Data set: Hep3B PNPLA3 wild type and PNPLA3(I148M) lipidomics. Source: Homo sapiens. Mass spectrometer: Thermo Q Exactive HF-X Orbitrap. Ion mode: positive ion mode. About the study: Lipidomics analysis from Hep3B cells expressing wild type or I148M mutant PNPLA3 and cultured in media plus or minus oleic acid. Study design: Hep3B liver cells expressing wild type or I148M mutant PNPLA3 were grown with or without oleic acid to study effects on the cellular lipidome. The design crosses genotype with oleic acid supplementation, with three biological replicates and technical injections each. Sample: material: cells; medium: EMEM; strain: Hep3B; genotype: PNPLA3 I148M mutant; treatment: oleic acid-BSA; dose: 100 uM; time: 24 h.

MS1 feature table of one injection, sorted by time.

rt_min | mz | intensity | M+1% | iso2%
10.96 | 732.2075 | 1.7e6 | - | -
10.96 | 1917.3573 | 1.6e6 | 150 | -
10.96 | 828.4903 | 1.3e6 | - | -
10.97 | 214.3628 | 3.7e6 | - | -
10.97 | 722.5130 | 1.5e6 | - | -
10.99 | 911.5655 | 3.1e6 | 39 | -
10.99 | 770.5076 | 2.5e6 | 73 | -
10.99 | 1545.0682 | 2.1e6 | - | -
10.99 | 302.7911 | 1.3e6 | - | -
11.00 | 1548.0997 | 6.7e6 | 78 | 55
11.00 | 1572.0990 | 3.9e6 | 113 | 62
11.00 | 739.3973 | 2.4e6 | - | -
11.03 | 1487.0874 | 1.4e6 | - | -
11.03 | 796.5855 | 1.3e6 | - | -
11.05 | 752.5229 | 3.5e6 | - | -
11.05 | 1513.1006 | 2.7e6 | - | -
11.05 | 1488.0935 | 2.3e6 | 117 | -
11.05 | 884.6147 | 2.3e6 | - | -
11.05 | 733.9185 | 1.5e6 | - | -
11.05 | 760.6161 | 1.5e6 | - | -
11.05 | 748.5251 | 1.3e6 | - | -
11.06 | 577.5197 | 7.2e6 | - | -
11.06 | 804.5496 | 4.9e6 | 53 | -
11.06 | 1512.0984 | 1.4e6 | - | -
11.06 | 717.5887 | 1.4e6 | - | -
11.08 | 854.5751 | 5.8e6 | 48 | -
11.08 | 726.7895 | 5.0e6 | - | -
11.08 | 738.3843 | 5.0e6 | - | -
11.08 | 1564.1316 | 4.2e6 | - | -
11.09 | 1422.0516 | 4.2e6 | 69 | 35
11.10 | 732.6527 | 5.1e6 | - | -
11.10 | 549.4873 | 4.4e6 | 41 | -
11.10 | 732.6984 | 1.9e6 | - | -
11.10 | 1513.6033 | 1.6e6 | - | -
11.12 | 1590.1492 | 3.3e6 | - | -
11.12 | 732.4316 | 2.1e6 | - | -
11.12 | 1569.0850 | 1.5e6 | - | -
11.13 | 1449.0719 | 3.4e6 | - | -
11.13 | 214.3591 | 3.1e6 | - | -
11.13 | 727.7852 | 2.1e6 | - | -
11.13 | 1592.1575 | 1.9e6 | - | -
11.15 | 862.5581 | 5.5e6 | - | -
11.15 | 732.3882 | 1.9e6 | - | -
11.16 | 762.5802 | 5.6e6 | - | -
11.16 | 781.5546 | 5.1e6 | - | -
11.16 | 1493.1243 | 4.9e6 | - | -
11.16 | 692.5124 | 3.5e6 | - | -
11.16 | 1616.1634 | 3.4e6 | 77 | 52
11.16 | 758.3964 | 1.7e6 | - | -
11.18 | 736.5120 | 6.0e6 | 45 | -
11.18 | 1595.1092 | 5.7e6 | 100 | 46
11.18 | 651.5349 | 4.3e6 | - | -
11.18 | 830.5676 | 3.9e6 | 68 | -
11.18 | 758.4650 | 3.8e6 | 50 | -
11.18 | 1448.0684 | 3.1e6 | - | -
11.18 | 652.5387 | 3.0e6 | - | -
11.18 | 1591.1492 | 2.7e6 | - | -
11.18 | 885.5468 | 2.3e6 | - | -
11.18 | 816.5521 | 1.4e6 | - | -
11.19 | 1621.1266 | 7.1e6 | 92 | 42
11.19 | 758.6962 | 2.8e6 | - | -
11.19 | 1594.1082 | 2.6e6 | - | -
11.19 | 1671.1419 | 2.2e6 | 114 | -
11.19 | 758.1993 | 1.8e6 | - | -
11.19 | 1699.0986 | 1.5e6 | - | -
11.19 | 601.5108 | 1.4e6 | - | -
11.19 | 202.1428 | 1.3e6 | - | -
11.19 | 202.1473 | 1.3e6 | - | -
11.21 | 836.6007 | 2.2e6 | - | -
11.22 | 1603.0791 | 5.0e6 | 111 | 47
11.22 | 1576.0570 | 2.3e6 | 115 | -
11.24 | 1472.0675 | 7.0e6 | 94 | 78
11.24 | 752.4987 | 4.9e6 | - | -
11.24 | 764.7097 | 4.9e6 | - | -
11.24 | 1548.1010 | 4.7e6 | 102 | -
11.24 | 842.5689 | 3.6e6 | 63 | -
11.24 | 1456.0353 | 2.7e6 | 110 | -
11.24 | 506.4931 | 2.3e6 | - | -
11.24 | 765.7275 | 2.0e6 | - | -
11.25 | 1480.0368 | 5.0e6 | 130 | -
11.25 | 524.5037 | 1.8e6 | - | -
11.26 | 1506.0525 | 8.4e6 | 114 | 60
11.26 | 758.6337 | 7.8e6 | 37 | -
11.26 | 1503.0438 | 2.1e6 | - | -
11.26 | 1521.0876 | 1.6e6 | - | -
11.28 | 1574.1151 | 3.0e6 | 115 | -
11.28 | 1528.0576 | 2.9e6 | 91 | -
11.28 | 758.1981 | 2.0e6 | - | -
11.28 | 758.4418 | 1.8e6 | - | -
11.29 | 653.5498 | 6.1e6 | 54 | -
11.29 | 1627.0826 | 3.5e6 | 97 | 74
11.31 | 1649.0822 | 2.8e6 | 98 | -
11.31 | 551.5032 | 2.6e6 | - | -
11.31 | 913.5793 | 2.5e6 | - | -
11.31 | 1619.1082 | 2.4e6 | 90 | -
11.32 | 778.5377 | 3.5e6 | - | -
11.32 | 341.3047 | 2.3e6 | - | -
11.32 | 1696.1465 | 1.6e6 | - | -
11.32 | 583.3237 | 1.6e6 | - | -
11.32 | 762.4870 | 1.2e6 | - | -
